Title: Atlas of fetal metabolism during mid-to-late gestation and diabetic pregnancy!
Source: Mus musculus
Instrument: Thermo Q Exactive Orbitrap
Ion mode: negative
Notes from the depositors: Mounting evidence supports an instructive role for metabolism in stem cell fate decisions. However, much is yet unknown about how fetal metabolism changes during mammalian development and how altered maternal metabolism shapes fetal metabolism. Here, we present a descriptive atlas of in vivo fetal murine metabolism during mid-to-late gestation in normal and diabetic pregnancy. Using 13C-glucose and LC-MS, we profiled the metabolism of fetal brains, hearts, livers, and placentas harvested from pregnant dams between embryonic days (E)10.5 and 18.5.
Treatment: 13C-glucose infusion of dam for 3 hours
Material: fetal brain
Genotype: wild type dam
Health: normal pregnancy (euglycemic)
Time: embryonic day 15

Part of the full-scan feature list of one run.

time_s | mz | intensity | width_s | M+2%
564 | 207.005 | 4.7e4 | 22 | -
564 | 120.512 | 3.9e4 | 16 | -
564 | 587.027 | 3.9e4 | 16 | -
564 | 364.957 | 3.7e4 | 16 | -
564 | 206.932 | 3.2e4 | 22 | -
564 | 576.082 | 3.1e4 | 13 | -
564 | 663.023 | 3.0e4 | 25 | -
564 | 314.166 | 2.8e4 | 25 | -
567 | 282.019 | 2.3e5 | 19 | -
567 | 425.079 | 1.3e5 | 16 | -
567 | 283.524 | 1.0e5 | 16 | -
567 | 196.063 | 9.9e4 | 19 | -
567 | 491.044 | 9.8e4 | 16 | -
567 | 283.023 | 9.1e4 | 16 | -
567 | 182.955 | 9.0e4 | 72 | -
567 | 195.983 | 7.9e4 | 19 | -
567 | 196.990 | 6.5e4 | 25 | -
567 | 490.966 | 5.4e4 | 13 | -
567 | 404.228 | 4.5e4 | 16 | -
567 | 217.973 | 4.0e4 | 16 | -
567 | 374.002 | 4.0e4 | 19 | -
567 | 284.528 | 3.7e4 | 16 | -
567 | 206.981 | 3.3e4 | 41 | -
567 | 195.954 | 3.1e4 | 13 | -
567 | 124.043 | 3.1e4 | 16 | -
567 | 183.003 | 2.8e4 | 16 | -
570 | 176.019 | 1.6e5 | 22 | -
570 | 79.955 | 1.4e5 | 22 | -
570 | 371.945 | 1.1e5 | 22 | -
570 | 104.034 | 6.9e4 | 19 | -
570 | 723.909 | 6.4e4 | 25 | -
570 | 106.979 | 5.8e4 | 22 | -
570 | 404.040 | 5.8e4 | 16 | -
570 | 353.935 | 4.8e4 | 22 | -
570 | 404.035 | 4.6e4 | 13 | -
570 | 97.491 | 4.5e4 | 19 | -
570 | 149.985 | 4.4e4 | 19 | -
570 | 388.018 | 3.4e4 | 19 | -
570 | 273.996 | 2.7e4 | 12 | -
570 | 154.981 | 2.7e4 | 16 | -
